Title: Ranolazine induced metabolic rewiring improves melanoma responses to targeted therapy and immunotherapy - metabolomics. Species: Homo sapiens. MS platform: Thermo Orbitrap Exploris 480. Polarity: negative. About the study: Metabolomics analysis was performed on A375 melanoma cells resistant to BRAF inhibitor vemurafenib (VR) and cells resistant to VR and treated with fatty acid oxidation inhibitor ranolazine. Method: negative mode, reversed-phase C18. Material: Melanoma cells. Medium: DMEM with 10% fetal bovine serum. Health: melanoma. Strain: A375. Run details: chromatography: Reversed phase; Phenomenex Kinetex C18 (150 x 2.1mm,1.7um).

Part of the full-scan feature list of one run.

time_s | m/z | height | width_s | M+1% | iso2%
135 | 451.151 | 4.3e5 | 2 | 33 | -
135 | 688.492 | 2.5e5 | 8 | - | -
135 | 97.328 | 2.5e5 | 9 | - | -
135 | 761.954 | 2.2e5 | 6 | 79 | -
135 | 611.384 | 2.2e5 | 14 | 39 | -
135 | 363.185 | 1.7e5 | 3 | - | -
135 | 281.249 | 1.3e5 | 16 | - | -
135 | 344.271 | 1.1e5 | 4 | - | -
135 | 472.258 | 1.0e5 | 6 | - | -
135 | 582.378 | 8.4e4 | 3 | - | -
135 | 229.108 | 8.3e4 | 2 | - | -
135 | 427.306 | 8.0e4 | 2 | - | -
135 | 84.028 | 7.1e4 | 8 | - | -
135 | 273.134 | 6.7e4 | 2 | - | -
135 | 371.280 | 6.1e4 | 2 | - | -
135 | 253.142 | 4.1e5 | 2 | - | -
135 | 579.412 | 3.0e5 | 1 | - | -
135 | 645.532 | 2.4e5 | 2 | 54 | -
135 | 537.311 | 1.4e5 | 1 | - | -
135 | 239.126 | 1.4e5 | 1 | - | -
135 | 762.958 | 1.3e5 | 4 | - | -
135 | 736.493 | 1.0e5 | 11 | - | -
135 | 470.286 | 9.6e4 | 7 | - | -
135 | 551.362 | 8.5e4 | 14 | - | -
135 | 409.262 | 5.8e4 | 1 | - | -
136 | 375.277 | 2.1e5 | 4 | - | -
136 | 343.228 | 1.9e5 | 2 | - | -
136 | 288.072 | 7.4e4 | 3 | - | -
136 | 786.507 | 6.9e4 | 2 | - | -
136 | 403.306 | 6.2e5 | 20 | - | -
136 | 471.264 | 3.4e5 | 11 | - | -
136 | 185.155 | 3.1e5 | 2 | - | -
136 | 785.670 | 1.2e5 | 9 | - | -
136 | 698.513 | 9.3e4 | 7 | - | -
136 | 404.151 | 7.0e4 | 3 | - | -
136 | 99.008 | 5.5e4 | 2 | - | -
136 | 714.508 | 5.5e5 | 11 | 38 | -
136 | 843.519 | 4.7e5 | 3 | 66 | 25
136 | 805.485 | 2.8e5 | 3 | 56 | -
136 | 887.562 | 2.3e5 | 9 | - | -
136 | 791.541 | 2.3e5 | 5 | - | -
136 | 469.293 | 1.7e5 | 5 | - | -
136 | 672.497 | 1.1e5 | 4 | - | -
136 | 800.545 | 9.2e4 | 8 | - | -
136 | 785.516 | 7.8e4 | 3 | - | -
136 | 297.280 | 7.0e4 | 3 | - | -
136 | 97.947 | 5.4e4 | 1 | - | -
137 | 287.223 | 2.3e5 | 2 | - | -
137 | 383.280 | 2.0e5 | 2 | - | -
137 | 497.291 | 1.3e5 | 1 | - | -
137 | 256.200 | 1.2e5 | 5 | - | -
137 | 257.103 | 7.8e4 | 6 | - | -
137 | 295.228 | 3.3e5 | 1 | - | -
137 | 831.503 | 6.6e5 | 4 | - | -
137 | 319.228 | 4.3e5 | 2 | 25 | -
137 | 327.254 | 4.1e5 | 2 | 24 | -
137 | 533.352 | 3.1e5 | 13 | 38 | -
137 | 793.503 | 2.2e5 | 3 | - | -
137 | 389.331 | 2.0e5 | 14 | - | -
137 | 438.253 | 1.7e5 | 9 | - | -
137 | 527.253 | 1.5e5 | 9 | - | -
137 | 736.529 | 1.4e5 | 9 | - | -
137 | 689.496 | 1.2e5 | 8 | - | -
137 | 805.505 | 1.1e5 | 1 | - | -
137 | 313.165 | 9.5e4 | 3 | - | -
137 | 86.025 | 9.4e4 | 2 | - | -
137 | 450.257 | 8.7e4 | 3 | - | -
137 | 913.581 | 7.8e4 | 3 | - | -
137 | 869.535 | 6.2e5 | 2 | 65 | 25
137 | 500.278 | 2.4e5 | 3 | 36 | -
137 | 842.592 | 1.2e5 | 4 | - | -
137 | 549.290 | 1.1e5 | 1 | - | -
137 | 354.203 | 6.7e4 | 2 | - | -
137 | 173.118 | 6.2e4 | 2 | - | -
137 | 417.286 | 6.0e4 | 2 | - | -
138 | 433.344 | 1.1e5 | 4 | - | -
138 | 85.029 | 7.7e4 | 8 | - | -
138 | 545.264 | 7.0e4 | 5 | - | -
138 | 331.140 | 6.3e4 | 3 | - | -
138 | 435.260 | 5.4e4 | 2 | - | -
138 | 599.508 | 9.5e4 | 5 | - | -
138 | 481.302 | 8.2e4 | 8 | - | -
138 | 271.119 | 8.0e4 | 3 | - | -
138 | 118.918 | 7.0e4 | 11 | - | -
138 | 575.417 | 6.5e4 | 3 | - | -
138 | 221.155 | 4.1e5 | 2 | - | -
138 | 399.275 | 2.3e5 | 3 | - | -
138 | 270.216 | 1.8e5 | 3 | - | -
138 | 564.096 | 1.5e5 | 1 | - | -
138 | 267.197 | 1.3e5 | 6 | - | -
138 | 123.902 | 1.2e5 | 7 | - | -
138 | 593.373 | 5.3e5 | 12 | - | -
138 | 106.041 | 4.4e5 | 2 | - | -
138 | 832.507 | 3.8e5 | 4 | - | -
138 | 720.498 | 3.6e5 | 8 | 45 | -
138 | 345.243 | 3.5e5 | 1 | - | -
138 | 525.201 | 2.7e5 | 10 | - | -
138 | 424.274 | 2.7e5 | 9 | - | -
138 | 613.032 | 2.2e5 | 2 | - | -
138 | 375.277 | 1.8e5 | 1 | - | -
